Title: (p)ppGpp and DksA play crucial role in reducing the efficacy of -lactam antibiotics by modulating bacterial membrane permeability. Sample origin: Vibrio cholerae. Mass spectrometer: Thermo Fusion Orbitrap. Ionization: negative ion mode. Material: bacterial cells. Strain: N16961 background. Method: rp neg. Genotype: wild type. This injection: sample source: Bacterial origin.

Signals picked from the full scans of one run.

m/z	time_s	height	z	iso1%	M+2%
300.927	56	6.2e3	-	-	-
322.956	56	5.5e3	-	-	-
252.960	56	4.5e3	-	-	-
274.955	56	4.0e3	-	-	-
72.993	58	2.4e4	-	-	-
233.030	58	2.2e4	-	-	-
234.940	58	1.8e4	-	-	-
202.978	58	1.6e4	-	-	-
341.929	58	1.5e4	-	-	-
215.937	58	1.3e4	-	-	-
133.028	58	1.2e4	-	-	-
232.932	58	1.1e4	-	-	-
273.942	58	1.1e4	-	-	-
320.955	58	7.9e3	-	-	-
144.960	58	7.7e3	-	-	-
200.989	58	6.2e3	-	-	-
194.989	58	4.7e3	-	-	-
343.948	60	3.6e4	-	-	-
479.032	60	2.6e4	-	-	-
271.876	60	2.2e4	-	-	-
305.856	60	1.9e4	-	-	-
307.853	60	1.7e4	-	-	-
133.034	60	1.2e4	-	-	-
353.929	60	9.5e3	-	-	-
248.922	60	9.3e3	-	-	-
309.850	60	5.2e3	-	-	-
238.958	60	5.1e3	-	-	-
469.050	62	3.2e4	-	-	-
480.077	62	3.1e4	-	-	-
214.033	62	2.0e4	-	-	-
479.046	62	1.8e4	-	-	-
345.011	62	1.1e4	-	-	-
502.060	62	1.0e4	-	-	-
421.946	62	1.0e4	-	-	-
217.952	62	9.4e3	-	-	-
290.969	62	8.8e3	-	-	-
98.956	62	8.3e3	-	-	-
242.991	62	8.3e3	-	-	-
204.970	62	7.2e3	-	-	-
245.971	62	6.4e3	-	-	-
111.009	62	6.3e3	-	-	-
214.005	62	4.4e3	-	-	-
412.998	62	4.2e3	-	-	-
116.921	62	4.0e3	-	-	-
68.996	63	3.5e4	-	-	-
175.025	63	1.4e4	-	-	-
231.024	63	8.1e3	-	-	-
264.003	63	7.4e3	-	-	-
212.989	63	7.0e3	-	-	-
501.912	63	6.3e3	-	-	-
219.051	63	6.3e3	-	-	-
200.934	63	5.7e3	-	-	-
502.073	65	2.7e4	-	-	-
482.102	65	2.0e4	-	-	-
267.096	65	1.8e4	-	-	-
260.994	65	1.6e4	-	-	-
335.000	65	1.2e4	-	-	-
246.940	65	1.1e4	-	-	-
264.973	65	1.1e4	-	-	-
279.908	65	1.1e4	-	-	-
670.093	65	1.0e4	-	-	-
391.900	65	8.9e3	-	-	-
224.955	65	8.1e3	-	-	-
307.000	65	6.7e3	-	-	-
217.035	65	4.8e3	-	-	-
115.015	65	4.1e3	-	-	-
236.907	65	3.8e3	-	-	-
236.911	65	3.6e3	-	-	-
234.984	67	3.0e4	-	-	-
227.937	67	3.0e4	-	-	-
202.973	67	2.5e4	-	-	-
285.942	67	1.7e4	-	-	-
228.967	67	1.3e4	-	-	-
544.989	67	1.2e4	-	-	-
536.042	67	1.1e4	-	-	-
234.910	67	1.0e4	-	-	-
361.011	67	9.6e3	-	-	-
339.919	67	9.3e3	-	-	-
261.942	67	9.3e3	-	-	-
232.988	67	9.2e3	-	-	-
267.929	67	8.8e3	-	-	-
200.950	67	8.3e3	-	-	-
243.062	67	8.2e3	-	-	-
312.927	67	8.0e3	-	-	-
251.974	67	7.1e3	-	-	-
260.984	67	6.6e3	-	-	-
242.078	67	6.0e3	-	-	-
638.031	67	5.3e3	-	-	-
357.924	67	5.1e3	-	-	-
302.971	67	4.4e3	-	-	-
171.103	67	4.2e3	-	-	-
444.033	69	3.0e4	-	-	-
431.034	69	2.8e4	-	-	-
165.023	69	1.1e4	-	-	-
214.070	69	9.9e3	-	-	-
462.025	69	7.9e3	-	-	-
536.823	69	7.6e3	-	-	-
510.088	69	7.0e3	-	-	-
486.984	69	6.3e3	-	-	-
215.115	69	6.0e3	-	-	-
